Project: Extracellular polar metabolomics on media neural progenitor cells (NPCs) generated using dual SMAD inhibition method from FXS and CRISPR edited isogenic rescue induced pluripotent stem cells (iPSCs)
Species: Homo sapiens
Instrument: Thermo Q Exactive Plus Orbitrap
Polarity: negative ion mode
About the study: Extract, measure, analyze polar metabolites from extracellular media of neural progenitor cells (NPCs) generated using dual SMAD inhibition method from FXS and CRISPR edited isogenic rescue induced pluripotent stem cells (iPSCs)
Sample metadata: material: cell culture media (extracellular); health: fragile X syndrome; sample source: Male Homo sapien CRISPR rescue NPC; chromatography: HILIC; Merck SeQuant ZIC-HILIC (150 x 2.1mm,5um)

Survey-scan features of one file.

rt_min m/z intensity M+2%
7.85 340.070 6.4e4 -
7.87 176.043 4.8e5 -
7.87 394.092 1.5e5 -
7.87 328.028 1.2e5 -
7.87 412.103 9.8e4 -
7.87 353.089 9.3e4 -
7.87 146.024 8.8e4 -
7.87 406.005 7.7e4 -
7.87 496.179 7.2e4 -
7.89 110.071 7.4e5 -
7.89 155.058 6.3e5 -
7.89 196.072 6.0e5 -
7.89 299.118 4.8e5 -
7.89 160.061 3.3e5 -
7.89 316.115 2.3e5 -
7.89 140.071 1.9e5 -
7.89 376.082 1.4e5 -
7.89 139.983 1.2e5 -
7.92 82.028 7.2e5 -
7.92 81.044 5.8e5 -
7.92 133.051 5.4e5 -
7.92 108.019 4.9e5 -
7.92 82.040 4.4e5 -
7.92 217.082 3.2e5 -
7.92 99.019 3.0e5 -
7.92 138.066 2.5e5 -
7.92 108.055 2.4e5 -
7.92 135.030 2.4e5 -
7.92 164.082 2.2e5 -
7.92 134.071 1.9e5 -
7.92 173.957 1.8e5 -
7.92 96.055 1.7e5 -
7.92 135.011 1.6e5 -
7.92 111.055 1.6e5 -
7.92 177.040 1.5e5 -
7.92 180.041 1.2e5 -
7.92 226.083 1.1e5 -
7.92 180.077 1.1e5 -
7.92 223.073 1.0e5 -
7.92 103.002 9.6e4 -
7.92 193.035 9.5e4 -
7.92 190.062 9.5e4 -
7.92 227.992 9.2e4 -
7.92 138.055 8.4e4 -
7.92 365.052 8.4e4 -
7.92 194.905 8.2e4 -
7.92 365.150 7.3e4 -
7.92 257.116 7.1e4 -
7.92 295.096 6.6e4 -
7.92 258.099 5.8e4 -
7.92 248.065 6.5e4 -
7.94 129.018 4.1e5 -
7.94 99.007 3.7e5 -
7.94 79.956 1.1e5 -
7.94 182.056 1.1e5 -
7.94 130.061 6.4e4 -
7.94 424.031 6.1e4 -
7.94 372.150 5.8e4 -
7.94 262.083 8.0e4 -
7.94 310.114 7.2e4 -
7.96 280.979 1.2e5 -
7.96 135.030 1.2e5 -
7.96 154.122 1.1e5 -
7.96 126.018 7.9e4 -
7.96 298.106 6.8e4 -
7.96 150.041 6.4e4 -
7.97 238.083 8.2e4 -
7.97 473.240 6.5e4 -
7.99 114.027 6.4e5 -
7.99 130.050 3.0e5 -
7.99 268.104 2.8e5 -
7.99 265.148 2.8e5 -
7.99 86.032 1.9e5 -
7.99 225.061 1.6e5 -
7.99 89.036 1.5e5 -
7.99 171.102 1.1e5 -
7.99 360.122 8.6e4 -
7.99 194.939 8.0e4 -
8.01 77.968 5.9e5 -
8.01 282.065 5.6e5 5
8.01 383.065 5.3e5 -
8.01 148.990 5.2e5 -
8.01 169.097 4.6e5 -
8.01 339.200 3.8e5 -
8.01 417.155 3.4e5 -
8.01 120.995 3.1e5 -
8.01 417.188 2.5e5 -
8.01 142.050 2.4e5 -
8.01 144.037 2.3e5 -
8.01 298.990 2.2e5 -
8.01 116.927 2.2e5 -
8.01 282.034 2.2e5 -
8.01 349.162 2.0e5 -
8.01 153.030 1.7e5 -
8.01 462.129 9.1e4 -
8.01 171.005 8.9e4 -
8.01 250.093 8.1e4 -
8.01 277.184 6.4e4 -
8.01 463.093 1.4e5 -
8.01 307.085 9.4e4 -
8.03 359.120 6.5e5 -
8.03 546.173 4.9e5 -
8.03 297.153 3.9e5 -
8.03 139.006 2.5e5 -
8.03 180.033 1.9e5 -
8.03 242.052 1.8e5 -
8.03 110.974 1.8e5 -
8.03 490.978 1.5e5 13
8.03 123.901 1.4e5 -
8.03 81.033 1.3e5 -
8.03 174.954 1.3e5 -
8.03 438.984 1.3e5 -
8.03 147.029 1.3e5 -
8.03 205.159 1.2e5 -
8.03 185.111 1.0e5 -
8.03 115.028 9.7e4 -
8.03 281.108 6.8e4 -
8.04 238.095 3.9e5 -
8.04 293.176 3.7e5 -
8.04 339.087 2.6e5 -
8.04 269.088 1.3e5 -
8.04 340.203 8.6e4 -
8.04 523.060 7.6e4 -
8.06 72.992 6.8e5 -
8.06 149.045 6.4e5 -
8.06 118.979 5.5e5 -
8.06 360.011 3.9e5 -
8.06 322.113 3.5e5 -
8.06 239.087 2.7e5 -
8.06 220.101 2.1e5 -
8.06 200.038 2.0e5 -
8.06 335.095 1.7e5 -
8.06 239.064 1.5e5 -
8.06 139.039 1.5e5 -
8.06 137.940 1.5e5 -
8.06 176.056 1.4e5 -
8.06 563.129 1.2e5 -
8.06 227.065 1.0e5 -
8.06 346.056 9.4e4 -
8.06 248.080 9.1e4 -
8.06 384.069 8.9e4 -
8.06 427.072 8.1e4 -
8.06 117.054 8.0e4 -
8.06 232.028 8.0e4 -
8.06 327.180 8.0e4 -
8.06 266.151 6.6e4 -
8.06 549.174 1.1e5 -
8.06 265.020 5.8e4 -
8.08 445.083 6.9e5 3
8.08 145.077 3.1e5 -
8.08 221.012 2.9e5 -
8.08 158.046 2.1e5 -
8.08 196.063 1.6e5 -
8.08 79.956 1.4e5 -
8.08 339.033 1.2e5 -
8.08 264.100 1.1e5 -
8.08 238.108 1.0e5 -
8.08 246.099 8.6e4 -
8.08 154.086 8.2e4 -
8.08 257.033 7.3e4 -
8.08 257.115 7.0e4 -
8.08 238.075 6.0e4 -
8.09 444.086 1.7e5 -
8.09 232.083 1.2e5 -
8.09 239.105 1.2e5 -
8.09 306.048 6.3e4 -
8.09 463.069 5.7e4 -
8.10 120.055 7.2e5 -
8.10 171.067 6.6e5 -
8.10 130.040 6.2e5 -
8.10 148.050 5.7e5 -
8.10 175.062 3.7e5 -
8.10 189.077 3.4e5 -
8.10 202.073 3.1e5 -
8.10 151.050 2.9e5 -
8.10 187.062 2.7e5 -
8.10 144.056 2.7e5 -
8.10 124.050 2.4e5 -
8.10 201.078 2.2e5 -
8.10 356.150 2.0e5 -
8.10 362.008 1.6e5 -
8.10 137.023 1.3e5 -
8.10 240.089 1.3e5 -
8.10 278.981 1.2e5 -
8.10 224.093 1.1e5 -
8.10 218.067 1.1e5 -
8.10 240.100 8.1e4 -
8.10 199.072 7.1e4 -
8.11 456.984 9.7e4 -
8.11 329.078 8.6e4 -
8.13 403.103 7.2e5 -
8.13 99.044 3.0e5 -
8.13 326.188 2.1e5 -
8.13 132.037 2.1e5 -
8.13 126.055 1.9e5 -
8.13 555.155 1.6e5 -
8.13 128.046 1.5e5 -
8.13 385.115 1.5e5 -
8.13 163.049 1.5e5 -
8.13 267.066 1.3e5 -
8.13 251.071 9.6e4 -
8.13 281.027 9.5e4 -
8.13 363.004 8.6e4 -
8.13 309.103 7.3e4 -
8.13 649.214 1.2e5 -
8.13 433.040 8.3e4 -
8.13 554.158 6.3e4 -
8.15 145.048 5.3e5 -
8.15 127.045 2.4e5 -
8.15 139.006 1.9e5 -
8.15 643.199 1.7e5 -
8.15 383.100 1.4e5 -
8.15 97.181 1.4e5 -
8.15 332.115 1.2e5 -
8.15 535.157 7.2e4 -
8.15 457.168 6.4e4 -
8.15 369.077 6.0e4 -
8.16 329.087 1.1e5 -
8.18 84.044 5.9e5 -
8.18 78.965 5.2e5 -
8.18 308.099 4.2e5 -
8.18 144.029 3.5e5 -
8.18 230.067 3.3e5 -
8.18 211.072 2.3e5 -
8.18 229.083 2.2e5 -
8.18 173.056 2.2e5 -
8.18 126.027 2.2e5 -
8.18 271.094 2.0e5 -
8.18 315.101 1.7e5 -
8.18 151.039 1.4e5 -
8.18 166.017 1.4e5 -
8.18 458.126 1.0e5 -
8.18 92.974 1.0e5 -
8.18 254.115 8.8e4 -
8.18 272.097 6.6e4 -
8.18 269.248 5.8e4 -
8.18 263.125 5.8e4 -
8.18 495.164 4.0e5 -
8.18 333.111 3.3e5 -
8.18 382.048 1.2e5 -
8.18 494.168 9.4e4 -
8.18 461.168 7.3e4 -
8.18 493.120 6.2e4 -
8.20 165.018 6.0e5 -
8.20 121.028 4.7e5 -
8.20 141.018 4.4e5 -
8.20 126.018 4.0e5 -
8.20 126.002 3.7e5 -
8.20 99.055 3.0e5 -
8.20 94.976 2.8e5 -
8.20 292.059 2.7e5 -
8.20 291.131 2.4e5 -
8.20 79.956 2.4e5 -
8.20 228.099 2.2e5 -
8.20 289.104 2.0e5 -
8.20 286.060 1.6e5 -
8.20 432.129 1.1e5 -
8.20 94.970 1.1e5 -
8.20 273.081 1.1e5 -
8.20 306.077 9.7e4 -
8.20 196.054 9.3e4 -
8.20 272.089 8.5e4 -
8.20 224.067 8.1e4 -
8.20 435.173 6.3e4 -
8.20 297.973 5.7e4 -
8.20 315.118 5.7e4 -
8.20 481.164 4.8e5 -
8.20 475.147 3.1e5 -
8.20 627.221 1.4e5 21
8.20 607.228 6.2e4 -
8.22 459.170 3.7e5 -
8.22 100.039 3.3e5 -
8.22 321.024 1.9e5 -
8.22 266.089 1.5e5 -
8.22 108.032 1.3e5 -
8.22 72.044 1.1e5 -
8.22 313.103 7.9e4 -
8.23 272.078 4.9e5 -
8.23 540.054 2.2e5 -
8.23 313.100 7.1e4 -
8.25 145.072 4.9e5 -
8.25 130.040 4.2e5 -
8.25 148.062 2.1e5 -
8.25 662.102 1.9e5 -
8.25 255.099 1.6e5 -
8.25 119.060 1.5e5 -
8.25 241.084 1.4e5 -
8.25 230.104 1.3e5 -
8.25 168.014 1.0e5 -
8.25 96.044 9.0e4 -
8.25 165.077 8.9e4 -
8.25 227.068 6.8e4 -
8.25 266.116 6.6e4 -
8.25 233.067 6.3e4 -
8.27 145.006 5.4e5 -
8.27 97.039 2.7e5 -
8.27 201.019 2.6e5 -
8.27 108.044 2.5e5 -
8.27 145.085 2.3e5 -
8.27 247.039 2.3e5 -
8.27 253.083 2.1e5 -
8.27 108.038 2.0e5 -
8.27 108.055 1.6e5 -
8.27 135.066 1.1e5 -
8.27 183.040 1.1e5 -
8.27 164.071 1.1e5 -
8.27 180.066 9.7e4 -
8.27 166.050 7.9e4 -
8.27 321.032 6.5e4 -
8.27 528.161 6.4e4 -
8.27 293.099 6.2e4 -
8.27 529.158 2.0e5 -
8.29 116.024 1.9e5 -
8.29 164.045 1.8e5 -
8.29 236.104 1.2e5 -
8.29 138.055 1.1e5 -
8.29 176.046 1.0e5 -
8.29 117.054 1.0e5 -
8.29 170.081 8.5e4 -
8.29 241.120 5.7e4 -
8.32 311.110 2.6e5 -
8.32 135.019 1.0e5 -
8.32 118.003 8.9e4 -
8.32 655.231 1.1e5 -
8.34 95.024 4.3e5 -
8.34 238.072 2.6e5 -
8.34 320.027 2.4e5 -
8.34 103.998 1.5e5 -
8.34 94.950 1.1e5 -
8.34 258.062 9.4e4 -
8.34 185.111 9.2e4 -
8.34 152.034 8.5e4 -
8.34 398.004 8.4e4 -
8.34 191.019 6.6e4 -
8.34 404.105 5.9e5 -
8.34 445.154 5.7e4 -
8.36 136.050 7.1e5 -
8.36 92.024 6.7e5 -
8.36 77.968 6.5e5 -
8.36 108.019 4.2e5 -
8.36 299.097 4.1e5 -
8.36 82.040 4.0e5 -
8.36 120.065 3.7e5 -
8.36 190.073 2.1e5 -
8.36 135.030 2.1e5 -
8.36 201.077 1.9e5 -
8.36 138.066 1.8e5 -
8.36 111.055 1.7e5 -
8.36 152.045 1.6e5 -
8.36 134.071 1.6e5 -
8.36 96.055 1.6e5 -
8.36 166.061 1.4e5 -
8.36 133.059 1.4e5 -
8.36 120.995 1.3e5 -
8.36 177.040 1.2e5 -
8.36 158.071 1.1e5 -
8.36 74.992 1.1e5 -
8.36 147.055 1.0e5 -
8.36 226.109 6.6e4 -
8.36 118.021 5.9e4 -
8.37 579.208 4.3e5 -
8.37 683.226 9.6e4 -
8.39 188.056 4.6e5 -
8.39 397.004 3.6e5 -
8.39 496.179 3.3e5 -
8.39 94.976 2.4e5 -
8.39 470.152 2.2e5 -
8.39 378.994 1.8e5 -
8.39 193.090 9.6e4 -
8.39 114.038 9.0e4 -
8.39 132.042 8.4e4 -
8.39 467.148 8.0e4 -
8.39 154.050 7.5e4 -
8.39 189.053 5.7e4 -
8.39 509.160 1.3e5 -
8.39 653.286 8.5e4 -
8.41 305.012 3.8e5 -
8.41 94.991 1.6e5 -
8.41 95.009 1.0e5 -
8.41 117.055 6.0e4 -
8.42 534.205 1.8e5 -
8.42 579.241 8.6e4 -
8.44 203.093 9.4e4 -
8.44 667.302 6.6e4 -
8.46 193.035 1.5e5 -
8.46 382.989 1.1e5 -
8.46 461.043 7.3e4 -
8.46 143.070 7.0e4 -
8.46 131.090 6.3e4 -
8.46 163.049 6.2e4 -
8.46 298.990 5.7e4 -
8.46 363.091 1.2e5 -
8.48 118.050 7.4e5 -
8.48 265.083 3.6e5 -
8.48 139.006 1.8e5 -
8.48 137.986 7.9e4 -
8.51 212.056 7.4e5 -
8.51 292.016 1.1e5 -
8.51 89.036 1.1e5 -
8.51 224.056 9.2e4 -
